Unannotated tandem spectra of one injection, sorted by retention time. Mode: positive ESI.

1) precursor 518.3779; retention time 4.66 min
249.069; 4
305.131; 10
360.325; 2
361.195; 42
417.254; 39
473.316; 87
518.375; 100

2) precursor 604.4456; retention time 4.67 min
115.085; 3
132.116; 3
132.139; 52
279.154; 2
279.163; 2
326.289; 13
326.346; 21
326.384; 8
441.329; 3
604.452; 100

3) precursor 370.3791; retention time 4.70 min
59.063; 59
268.304; 3
282.308; 5
312.326; 29
352.355; 5
352.391; 6
353.340; 3
370.380; 100

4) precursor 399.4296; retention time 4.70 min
88.113; 100
129.053; 4
175.016; 5
313.327; 4
338.972; 5
339.339; 4
381.321; 5
381.376; 4
382.366; 6
399.427; 51

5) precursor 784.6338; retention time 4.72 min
184.077; 9
312.357; 11
361.185; 7
361.206; 21
417.255; 37
473.324; 100
489.314; 16
595.482; 24
766.567; 19
784.636; 81

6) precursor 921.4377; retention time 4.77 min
301.141; 13
643.290; 100
921.445; 52

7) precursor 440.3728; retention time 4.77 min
268.296; 2
310.310; 4
352.357; 9
353.362; 29
356.326; 2
405.392; 2
422.263; 2
423.258; 2
423.399; 7
440.374; 100

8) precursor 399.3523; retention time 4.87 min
74.098; 18
88.112; 20
280.296; 23
281.305; 34
299.326; 22
338.968; 28
339.348; 100
343.345; 64
367.360; 19
382.365; 39

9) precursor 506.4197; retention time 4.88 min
88.113; 52
116.140; 3
321.127; 5
377.200; 10
433.235; 3
433.262; 8
489.308; 20
489.347; 2
489.425; 7
506.421; 100

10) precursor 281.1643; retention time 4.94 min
121.029; 4
122.033; 4
123.035; 3
149.023; 54
150.027; 86
151.029; 100
205.087; 5
206.089; 8
207.093; 17
281.164; 23

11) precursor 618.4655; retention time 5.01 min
132.139; 40
340.324; 6
340.365; 5
340.396; 14
453.363; 4
560.465; 9
583.472; 4
601.435; 4
601.464; 4
618.469; 100

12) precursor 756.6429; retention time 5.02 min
270.315; 100
324.374; 6
338.378; 5
366.379; 10
366.409; 26
571.499; 8
615.497; 13
697.470; 8
713.478; 6
756.638; 94

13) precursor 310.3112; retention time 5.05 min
101.062; 5
149.024; 6
225.195; 6
265.181; 3
268.297; 4
275.166; 3
293.175; 35
293.194; 7
293.276; 3
310.308; 100

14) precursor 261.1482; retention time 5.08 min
95.085; 9
98.975; 100
99.974; 14
139.112; 22
159.000; 12
159.028; 36
160.002; 24
201.061; 13
219.126; 14
244.128; 22

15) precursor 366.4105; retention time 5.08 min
88.113; 100
279.093; 4
284.297; 3
284.330; 6
366.406; 28

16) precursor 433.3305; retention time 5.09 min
57.072; 8
71.092; 8
85.103; 14
127.154; 6
141.166; 13
149.022; 39
289.192; 6
307.194; 9
416.212; 22
433.326; 100

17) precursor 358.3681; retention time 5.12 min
254.284; 14
256.299; 20
256.968; 3
272.294; 17
338.383; 6
340.379; 100
341.092; 19
341.360; 8

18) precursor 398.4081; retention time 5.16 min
59.064; 32
298.300; 20
310.328; 17
340.355; 15
366.390; 17
380.387; 40
380.407; 21
380.428; 100
381.336; 30
381.376; 81

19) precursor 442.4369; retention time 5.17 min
59.063; 25
88.113; 13
296.295; 9
314.311; 5
361.312; 5
384.379; 10
424.391; 11
425.351; 7
425.401; 9
442.433; 100

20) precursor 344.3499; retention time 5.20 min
98.983; 7
174.993; 8
215.022; 5
251.005; 10
282.314; 5
303.142; 5
327.008; 13
327.078; 100
327.197; 8
344.354; 47

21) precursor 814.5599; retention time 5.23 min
184.072; 5
339.290; 100
361.276; 64
625.520; 9
629.564; 6
671.517; 5
761.517; 4
779.529; 8
797.535; 54
814.570; 74

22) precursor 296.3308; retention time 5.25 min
121.030; 3
149.023; 100
205.086; 18
279.158; 25
296.333; 33

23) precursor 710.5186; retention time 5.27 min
312.368; 5
368.399; 2
370.405; 2
569.462; 9
569.491; 2
612.499; 5
692.617; 7
693.442; 2
701.570; 4
710.521; 100

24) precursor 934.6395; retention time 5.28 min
471.240; 6
527.300; 10
581.242; 6
637.301; 8
675.358; 6
693.362; 14
731.414; 8
749.423; 21
805.491; 6
934.642; 100

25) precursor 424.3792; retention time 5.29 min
282.312; 27
298.312; 5
312.325; 4
364.387; 3
364.408; 3
382.368; 9
406.419; 3
406.439; 3
407.334; 6
424.380; 100

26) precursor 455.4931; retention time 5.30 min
59.060; 2
88.113; 28
171.006; 2
284.298; 7
368.391; 100
412.966; 3
413.255; 2
413.280; 7
414.272; 61
437.403; 5

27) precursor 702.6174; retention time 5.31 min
125.000; 3
184.073; 100
185.076; 20
312.363; 39
684.555; 5

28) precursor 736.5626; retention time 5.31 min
184.074; 18
312.361; 5
340.289; 2
424.361; 2
551.511; 6
595.470; 7
595.501; 3
621.486; 3
678.508; 100
719.534; 9

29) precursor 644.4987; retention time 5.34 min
279.164; 5
312.365; 6
413.292; 6
427.305; 7
481.424; 31
514.401; 9
514.433; 8
609.495; 9
627.517; 7
644.493; 100

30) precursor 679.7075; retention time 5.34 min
184.073; 5
340.358; 100
679.709; 24

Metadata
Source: Mus musculus
This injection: material: dorsal root ganglia; strain: C57BL/6; treatment: high-fat diet; time: 24 weeks of age
Study: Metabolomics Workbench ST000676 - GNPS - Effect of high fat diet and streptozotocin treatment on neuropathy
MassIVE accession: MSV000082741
